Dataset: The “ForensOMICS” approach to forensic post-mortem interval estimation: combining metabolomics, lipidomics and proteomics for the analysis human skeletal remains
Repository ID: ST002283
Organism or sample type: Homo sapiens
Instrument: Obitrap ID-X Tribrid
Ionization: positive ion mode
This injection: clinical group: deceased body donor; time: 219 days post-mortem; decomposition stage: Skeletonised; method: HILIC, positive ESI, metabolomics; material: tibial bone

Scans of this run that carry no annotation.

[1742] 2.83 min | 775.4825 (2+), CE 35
strong (>30%): 133.0852 173.4627 177.1113
medium (5-30%): 131.0697 173.4537 175.0958 199.1242 221.1374 265.1641 355.0690 766.9673 767.4673 775.4819 1181.7292

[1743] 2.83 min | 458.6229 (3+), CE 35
strong (>30%): 133.0853 143.8205 147.3469 147.3569 147.3666 147.3767 147.9139 149.7475 168.9629 173.0912 173.4595 181.0394 977.4948 1310.6674

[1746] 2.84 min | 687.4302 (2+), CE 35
strong (>30%): 133.0853 173.4584 177.1115
medium (5-30%): 131.0697 134.0890 173.4682 199.1243 221.1375 229.6501 243.1501 251.6629 265.1642 679.4136 873.5425

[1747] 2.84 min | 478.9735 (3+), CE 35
strong (>30%): 133.0853 173.4607 177.1113 221.1375
medium (5-30%): 124.0801 131.0696 155.0982 199.1249 229.6511 243.1504 265.1642 309.1891 547.3291 635.3869

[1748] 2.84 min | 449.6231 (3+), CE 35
strong (>30%): 133.0853 152.6061 169.4352 173.4572 173.4652 177.1114 190.9281 204.4278 221.1376 266.5348 383.8242 401.5562 525.7648 946.4886

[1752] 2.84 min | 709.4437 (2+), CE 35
strong (>30%): 133.0852 173.4590 177.1113 221.1376
medium (5-30%): 199.1242 243.1504 265.1636 309.1888 353.2154 701.4307 709.4474 1049.6456 1092.6630 1180.7212

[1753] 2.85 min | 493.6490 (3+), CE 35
strong (>30%): 133.0852 177.1113 221.1375
medium (5-30%): 134.0889 155.0979 173.4598 199.1244 243.1498 265.1632 309.1898 353.2157 696.4363 767.4584 1092.6738

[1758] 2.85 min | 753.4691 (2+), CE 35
strong (>30%): 133.0852 177.1114
medium (5-30%): 173.4510 173.4648 221.1372 243.1505 265.1632 353.2165 744.9554 745.4539 753.4695 1092.6731 1136.6991 1225.7542

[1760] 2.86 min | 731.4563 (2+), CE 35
strong (>30%): 133.0853 177.1112
medium (5-30%): 131.0697 134.0888 173.4576 173.4653 175.0954 199.1245 216.1278 221.1375 309.1893 356.8788 723.4463 1049.6471

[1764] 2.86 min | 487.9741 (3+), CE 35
strong (>30%): 173.4596
medium (5-30%): 133.0854 173.2263 199.0844 199.1243 210.5285 221.1372 229.3976 237.3314 326.8205 348.4859 565.1016 855.1768 884.3690

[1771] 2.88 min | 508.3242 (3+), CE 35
strong (>30%): 133.0852 177.1113 221.1377
medium (5-30%): 173.4561 173.4661 199.1243 243.1503 251.6640 265.1632 309.1902 353.2160 397.2422 635.3831 696.4322

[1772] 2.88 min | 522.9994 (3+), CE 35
strong (>30%): 133.0852 177.1114 221.1374
medium (5-30%): 146.0930 155.0983 199.1244 229.6505 243.1505 265.1634 353.2167 397.2417 679.4091 784.4856 828.5114

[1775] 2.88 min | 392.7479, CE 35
strong (>30%): 80.0770 96.8953 129.0712 149.0226 306.2199 344.8282

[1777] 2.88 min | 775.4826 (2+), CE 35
strong (>30%): 133.0853 177.1114
medium (5-30%): 131.0696 173.4550 173.4642 175.0963 199.1247 221.1375 265.1634 309.1894 353.2170 767.4696 1136.7001 1224.7388

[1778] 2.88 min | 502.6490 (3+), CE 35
strong (>30%): 173.4631
medium (5-30%): 133.0853 142.2888 173.6120 177.6052 198.4692 208.0241 343.5967 441.0729 709.7822 773.8366 1092.2834 1107.5192 1477.1324

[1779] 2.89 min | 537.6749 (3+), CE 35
strong (>30%): 173.4609 177.1113 221.1376
medium (5-30%): 134.0885 155.0982 175.0958 178.1147 199.1243 199.6261 221.6396 243.1500 265.1631 309.1897 397.2431

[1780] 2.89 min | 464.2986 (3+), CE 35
strong (>30%): 133.0852 177.1111 221.1377 447.4042
medium (5-30%): 147.3479 147.3580 147.3679 147.3776 173.4572 173.4642 286.8703 397.2401 568.5555 586.5828

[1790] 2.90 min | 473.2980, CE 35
strong (>30%): 89.0592 114.0832 129.8753 146.8469 155.0996 175.7990 184.1563 236.7596 274.1609 330.2793 457.9592

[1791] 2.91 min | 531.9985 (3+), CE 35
strong (>30%): 173.4579 173.4670
medium (5-30%): 133.0855 181.1706 192.5263 201.2464 250.3777 271.2976 290.8532 327.1447 416.3362 611.3687 1185.1602 1376.9485

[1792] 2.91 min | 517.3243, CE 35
strong (>30%): 73.0816 89.0591 128.8856 133.0852 207.0841 242.0366 247.7638 254.1352 283.0698 441.4715 451.4786 509.7415 513.4942

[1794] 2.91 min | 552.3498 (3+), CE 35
strong (>30%): 173.4623 177.1112 221.1373
medium (5-30%): 142.6036 145.5359 146.0931 151.8333 191.0787 199.1241 265.1643 323.8753 475.9872 696.4383 1130.8082

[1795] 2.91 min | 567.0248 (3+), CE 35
strong (>30%): 173.4596 177.1114 221.1372
medium (5-30%): 207.8583 229.6504 243.1505 394.9532 439.4280 486.7696 514.3270 584.9049 646.6052 1101.6854 1460.1268

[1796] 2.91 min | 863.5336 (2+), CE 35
strong (>30%): 173.4617 177.1111
medium (5-30%): 165.3216 178.1394 216.5331 221.1378 236.7103 336.6078 372.4200 439.2628 695.2474 741.2856 863.5386 932.5905

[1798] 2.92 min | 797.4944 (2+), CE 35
strong (>30%): 133.0852 177.1114 221.1375
medium (5-30%): 147.3425 147.3521 147.3616 173.4622 199.1236 301.5466 408.5612 417.4124 1446.8872 1538.8721 1558.6558

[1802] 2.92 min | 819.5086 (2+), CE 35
strong (>30%): 173.4565 173.4661 177.1112 221.1370 821.0148
medium (5-30%): 274.1783 425.9885 455.2795 811.9955 821.5908 1205.8557 1212.8116 1403.8562 1500.1729

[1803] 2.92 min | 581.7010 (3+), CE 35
strong (>30%): 173.4610 177.1114 199.1244 221.1378
medium (5-30%): 155.0984 199.6270 221.6392 243.1502 265.1639 282.2776 353.2155 537.5334 679.9189 1545.7764

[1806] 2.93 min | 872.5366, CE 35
strong (>30%): 129.1547 135.0607 136.1039 143.8898 218.0704 232.8733 309.8718 405.4384

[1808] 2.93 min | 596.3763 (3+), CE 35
strong (>30%): 173.4605 177.1114 199.1245 221.1375
medium (5-30%): 199.6263 221.6392 229.6507 243.1505 265.1635 309.1895 353.2161 397.2426 579.4820 784.4880

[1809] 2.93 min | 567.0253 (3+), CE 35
strong (>30%): 173.4620 177.1112 199.1250 221.1373 283.1740 551.4503
medium (5-30%): 221.6384 243.1503 265.1635 543.2827 550.2244 580.6241 850.2426 1648.0115

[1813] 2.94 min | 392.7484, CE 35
strong (>30%): 64.0343 74.0170 89.0592 107.0361 149.1229 194.0309 249.1580 255.0498 321.8412 383.7240

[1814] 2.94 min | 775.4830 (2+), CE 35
strong (>30%): 133.0852 173.4594 177.1113
medium (5-30%): 134.0887 196.4816 199.1245 221.1376 285.0080 355.0686 359.0285 767.4709 767.9610 891.9726 1412.1849

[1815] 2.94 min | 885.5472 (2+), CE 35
strong (>30%): 173.4563 173.4650 177.1113 221.1375 229.6502 1346.9484 1713.9882
medium (5-30%): 209.0239 230.4699 257.0370 533.5740 1057.1628 1114.9963 1622.5602

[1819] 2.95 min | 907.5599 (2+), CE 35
strong (>30%): 173.4623
medium (5-30%): 177.1114 221.1376 229.6509 351.5439 355.6750 415.6215 430.7355 714.4204 872.0264 907.5577 1110.9502 1331.2163 1617.1630

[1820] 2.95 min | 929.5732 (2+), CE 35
strong (>30%): 173.4657 177.1113 221.1382 929.5731
medium (5-30%): 175.0961 427.5164 521.6080 553.8054 716.3350 779.5179 891.9559 1444.8488 1639.5046 1792.8892

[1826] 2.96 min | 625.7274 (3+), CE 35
strong (>30%): 173.4624 177.1113 221.1372
medium (5-30%): 155.0981 199.1250 229.6508 243.1507 251.6643 265.1627 273.6772 283.1739 353.2156 819.5087 872.5353

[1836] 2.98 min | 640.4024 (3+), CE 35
strong (>30%): 173.4641 177.1114 221.1374
medium (5-30%): 173.4545 199.1244 207.6378 229.6507 243.1504 265.1635 273.6764 309.1893 353.2162 623.5081 960.5844

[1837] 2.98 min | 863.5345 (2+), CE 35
strong (>30%): 173.4586 177.1113
medium (5-30%): 173.4686 221.1373 243.1507 309.1893 658.5261 767.5559 855.5237 863.5293 923.5059 956.3580 1180.7207 1708.2706

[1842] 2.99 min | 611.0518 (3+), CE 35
strong (>30%): 173.4571 173.4666 177.1114 221.1370
medium (5-30%): 155.0984 199.1237 221.6396 243.1506 283.1734 309.1894 353.2163 391.8846 397.2404 785.4899

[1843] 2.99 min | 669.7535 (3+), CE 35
strong (>30%): 173.4606 177.1113 199.1252 221.1377
medium (5-30%): 173.4474 173.4738 193.4409 330.7639 374.9667 413.5887 866.6915 1248.6444 1775.0415 1855.0961

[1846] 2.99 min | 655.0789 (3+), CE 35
strong (>30%): 177.1112 199.1243 221.1371
medium (5-30%): 155.0988 168.1059 173.4627 219.1216 239.1475 243.1508 251.6632 283.1739 309.1882 899.5449 1868.0447

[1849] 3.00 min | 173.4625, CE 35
strong (>30%): 95.0599
medium (5-30%): 82.0521 89.9723 91.0538

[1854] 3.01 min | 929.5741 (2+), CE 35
strong (>30%): 173.4580 177.1119 185.4856 193.0992 203.0131 221.1376 252.0569 254.9357 257.7830 276.1943 309.1893 309.9445 398.9587 1223.0173

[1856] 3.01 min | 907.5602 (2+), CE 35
strong (>30%): 173.4612
medium (5-30%): 153.4236 177.1118 186.1950 206.7187 221.1380 235.1682 275.4017 280.5557 313.3438 712.3906 907.5605 1477.1296 1533.9269

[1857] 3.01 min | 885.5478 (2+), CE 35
strong (>30%): 147.3492 147.3580 147.3664 173.4579 177.1115 221.1375 299.6143 418.2594 554.8624 784.1023 877.5333 1395.6754 1419.3065 1518.0497

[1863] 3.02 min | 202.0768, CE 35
strong (>30%): 202.0769
weak (<5%): 57.0331 78.0980 85.9700 114.9030

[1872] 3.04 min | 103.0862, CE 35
strong (>30%): 86.0596

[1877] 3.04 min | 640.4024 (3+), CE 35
strong (>30%): 173.4620 177.1112
medium (5-30%): 199.1240 221.1375 265.1638 275.9457 304.5233 453.3008 623.5042 743.4984 768.9333 796.7017 801.5417 859.8868

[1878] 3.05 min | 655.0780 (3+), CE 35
strong (>30%): 173.4563 173.4661
medium (5-30%): 221.1364 270.7696 307.7050 356.9388 363.8763 376.9314 414.0481 423.5891 646.0920 721.7761 762.6118 1031.9102

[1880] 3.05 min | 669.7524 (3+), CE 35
strong (>30%): 173.4602
medium (5-30%): 162.6079 177.1113 221.1371 278.5588 309.1926 317.4153 321.2695 327.4205 398.2331 942.9896 1045.7388 1597.7886 1753.5677

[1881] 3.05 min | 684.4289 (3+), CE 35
strong (>30%): 162.7298 173.4632 177.1113 294.5903 353.2158 359.0268 389.8689 429.0863 549.0688 565.2675 667.5319 723.5032 740.2739 1030.7151

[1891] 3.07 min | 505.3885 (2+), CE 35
strong (>30%): 133.0853 173.4622 177.1112 221.1377 362.2212
medium (5-30%): 141.8969 155.0981 243.1509 377.8925 512.1302 754.2118 756.3690 810.8682 992.7504

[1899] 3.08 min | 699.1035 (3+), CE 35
strong (>30%): 173.4612 177.1116 195.6936 221.1372 344.2211 373.9594 449.2366 479.7987 596.2756 978.0617 1137.6411 1228.4774 1328.7076 1964.0706

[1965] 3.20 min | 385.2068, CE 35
strong (>30%): 80.9928 86.0960 89.0593 103.0385 324.3250
medium (5-30%): 64.9956 230.8544 287.8826

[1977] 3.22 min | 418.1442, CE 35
strong (>30%): 95.9910 114.0261 158.0683 231.9734

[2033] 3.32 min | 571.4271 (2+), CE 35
strong (>30%): 133.0853 173.4613 177.1113
medium (5-30%): 221.1372 243.1499 263.6562 306.6493 341.3414 559.1906 563.4166 810.3771 942.5031 993.7440 1098.2444

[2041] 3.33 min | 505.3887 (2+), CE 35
strong (>30%): 133.0852 173.4574 177.1112 362.2212
medium (5-30%): 173.4665 186.1187 199.1241 221.1373 341.3389 459.2832 547.3321 593.4825 652.4060 856.3146

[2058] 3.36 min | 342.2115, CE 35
strong (>30%): 87.0436 89.0592 112.0752 132.0110 134.8208 168.1040 186.8919 271.9762

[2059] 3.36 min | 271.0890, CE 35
strong (>30%): 271.0890
medium (5-30%): 189.1800 213.0473 214.0549 253.0783
weak (<5%): 121.9613 137.8172

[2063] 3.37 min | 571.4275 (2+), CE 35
strong (>30%): 133.0852 173.4623 177.1114
medium (5-30%): 168.6149 199.1239 221.1372 245.3099 260.1089 265.1630 341.3401 342.3422 527.6293 563.4138 1085.4149

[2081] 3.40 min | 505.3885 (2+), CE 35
strong (>30%): 133.0852 173.4597 177.1115 221.1376 362.2219 547.3338
medium (5-30%): 199.1246 242.3436 245.3326 287.4452 362.7234 415.7076 418.9684 503.3044

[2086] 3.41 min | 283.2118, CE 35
strong (>30%): 70.0647
medium (5-30%): 112.0864 283.2121

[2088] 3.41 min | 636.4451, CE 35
strong (>30%): 87.0436 89.0591 91.0668 100.1313 113.0140 133.0851 216.8089
medium (5-30%): 93.9046 102.8671 340.7769

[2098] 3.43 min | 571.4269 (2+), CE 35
strong (>30%): 133.0853 173.4599 177.1114
medium (5-30%): 117.0902 178.1153 201.2722 214.4483 221.1377 280.4681 468.0327 563.4156 652.4162 697.4386 825.7433

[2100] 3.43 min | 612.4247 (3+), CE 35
strong (>30%): 173.4588 595.4745
medium (5-30%): 153.4585 173.6757 177.1116 205.0215 234.8866 265.2521 269.2845 308.3981 344.2788 469.9791 595.3445 1079.6974

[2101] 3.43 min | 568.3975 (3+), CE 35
strong (>30%): 147.3508 147.3605 147.3690 147.3776 147.3871 173.4649 177.1112 221.1384 351.8612 387.7758 551.4505 647.5412 1119.3389 1439.6807

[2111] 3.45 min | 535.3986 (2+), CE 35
strong (>30%): 133.0851 159.8940 173.4598 177.1113 218.3171 318.7893 707.5541
medium (5-30%): 163.0744 175.6169 190.4842 199.2262 311.9413 321.8314 789.1636

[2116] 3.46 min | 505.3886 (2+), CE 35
strong (>30%): 133.0852 173.4623 177.1114
medium (5-30%): 117.0908 134.0889 147.7175 173.4527 188.8479 221.1372 222.1620 287.2106 362.2214 547.3311 1003.7886

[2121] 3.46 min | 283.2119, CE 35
strong (>30%): 70.0647
medium (5-30%): 112.0863 283.2119
weak (<5%): 89.0592

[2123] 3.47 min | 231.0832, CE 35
strong (>30%): 231.0830
medium (5-30%): 95.8884

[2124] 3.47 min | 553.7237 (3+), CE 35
strong (>30%): 162.9646 173.4571 173.4652 177.1114 188.6702 221.1369 262.0286 281.6876 355.0696 371.1013 669.1141 730.0225

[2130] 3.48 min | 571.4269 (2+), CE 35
strong (>30%): 133.0852 173.4588 177.1114 221.1379
medium (5-30%): 158.4576 178.1139 189.8931 313.4665 330.0004 363.5262 513.6186 546.6703 905.6909 1068.1816

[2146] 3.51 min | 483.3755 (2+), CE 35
strong (>30%): 173.4599
medium (5-30%): 133.0852 147.9605 150.5831 218.6636 284.1776 340.2091 438.7318 441.2319 480.5857 489.0743 543.7454 795.3265
weak (<5%): 146.0991

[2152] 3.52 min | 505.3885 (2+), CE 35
strong (>30%): 133.0852 173.4564 173.4660 177.1115 221.1382 362.2217 547.3317
medium (5-30%): 125.5323 261.6106 350.2118 433.7938 525.1985 654.1198 699.2085

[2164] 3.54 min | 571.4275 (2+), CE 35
strong (>30%): 133.0852 173.4618 177.1114
medium (5-30%): 124.0801 134.0889 221.1380 346.2178 566.8093 635.3840 662.9132 723.3295 741.4642 879.2937 993.7485

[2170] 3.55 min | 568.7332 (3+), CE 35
strong (>30%): 173.4607 177.1112 180.5284 221.1370 235.4567 236.1128 277.5176 305.7292 506.7672 540.4155 551.4512 826.6932 861.8664 1495.9987

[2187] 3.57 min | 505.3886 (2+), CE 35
strong (>30%): 133.0852 173.4637 177.1114 221.1374 362.2199
medium (5-30%): 234.3425 243.1504 311.9942 365.0085 459.2787 503.3054 534.9488 608.3823 611.5587

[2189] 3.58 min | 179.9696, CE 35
strong (>30%): 121.0884 134.0959 162.0906

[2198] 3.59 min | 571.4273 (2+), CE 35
strong (>30%): 133.0852 173.4620 177.1114
medium (5-30%): 117.0904 175.0947 199.1240 221.1368 221.6399 265.1623 297.2628 420.7413 541.7109 618.4489 929.6324

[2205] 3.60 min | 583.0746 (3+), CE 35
strong (>30%): 157.2685 169.9519 173.4637 177.1113 223.7651 229.4808 238.3888 343.4155 366.8873 409.4113 836.5471 1092.0037 1291.8331 1323.0237

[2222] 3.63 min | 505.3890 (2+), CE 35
strong (>30%): 133.0853 173.4647 177.1113 199.1246 221.1372
medium (5-30%): 117.0903 362.7204 477.8430 523.9426 541.2841 591.3522 605.5358 653.3148 816.6375

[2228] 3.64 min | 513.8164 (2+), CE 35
strong (>30%): 133.0852 173.4581 177.1114 318.7910 336.8013 363.7892 381.7996 421.8041 439.8151 485.8203
medium (5-30%): 173.4672 408.7869 457.8257 471.7954

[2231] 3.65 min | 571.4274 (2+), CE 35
strong (>30%): 133.0853
medium (5-30%): 169.4772 173.4604 177.1115 179.8599 221.1375 251.6644 251.8895 309.1910 362.2061 428.7623 437.2746 563.4153 768.9929

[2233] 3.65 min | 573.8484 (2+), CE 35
strong (>30%): 467.8104 485.8215
medium (5-30%): 318.7908 336.8017 363.7888 381.8010 403.7948 408.7872 421.8055 426.7966 439.8167 471.7948 489.8053 503.8329

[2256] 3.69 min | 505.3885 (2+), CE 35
strong (>30%): 133.0853 173.4579 177.1115 199.1248
medium (5-30%): 167.1370 173.4672 221.1379 283.1754 362.2206 584.1913 604.2681 668.1980 816.6387 1008.9510

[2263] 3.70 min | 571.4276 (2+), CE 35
strong (>30%): 133.0852 177.1114
medium (5-30%): 117.0906 147.3455 147.3553 147.3655 147.3746 173.4581 371.2257 428.7606 494.3759 563.9155 601.8566 1040.4821

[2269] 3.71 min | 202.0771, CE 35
strong (>30%): 202.0769
weak (<5%): 85.1164 114.9557

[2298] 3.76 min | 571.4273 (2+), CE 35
strong (>30%): 133.0852 177.1113
medium (5-30%): 108.2474 147.2257 153.3335 153.6274 173.4632 272.2504 281.1702 305.2535 449.3374 511.3170 598.1147 967.0300

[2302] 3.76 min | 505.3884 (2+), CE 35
strong (>30%): 133.0853 173.4632 177.1114 221.1373
medium (5-30%): 133.0805 243.1504 253.5084 284.8633 353.2180 362.2211 362.7242 373.8592 503.3046 591.3564

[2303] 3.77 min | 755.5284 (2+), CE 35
strong (>30%): 173.4594
medium (5-30%): 133.0850 158.3577 172.4108 216.0452 221.1392 240.4753 341.7744 401.4923 509.1505 536.7781 646.9588 842.3517 1323.4244

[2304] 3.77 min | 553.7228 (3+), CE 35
strong (>30%): 173.4574 173.4661 177.1116 285.0085 290.1174 363.2548 371.1001 419.1691 502.5624 522.8781 536.4612 645.8297 831.3929 1564.8867

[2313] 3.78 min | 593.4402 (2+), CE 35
strong (>30%): 133.0853 173.4564 173.4655 177.1114 425.0213 643.7374
medium (5-30%): 135.4039 137.6210 150.5286 170.7822 180.3486 185.1417 186.1443 266.3017
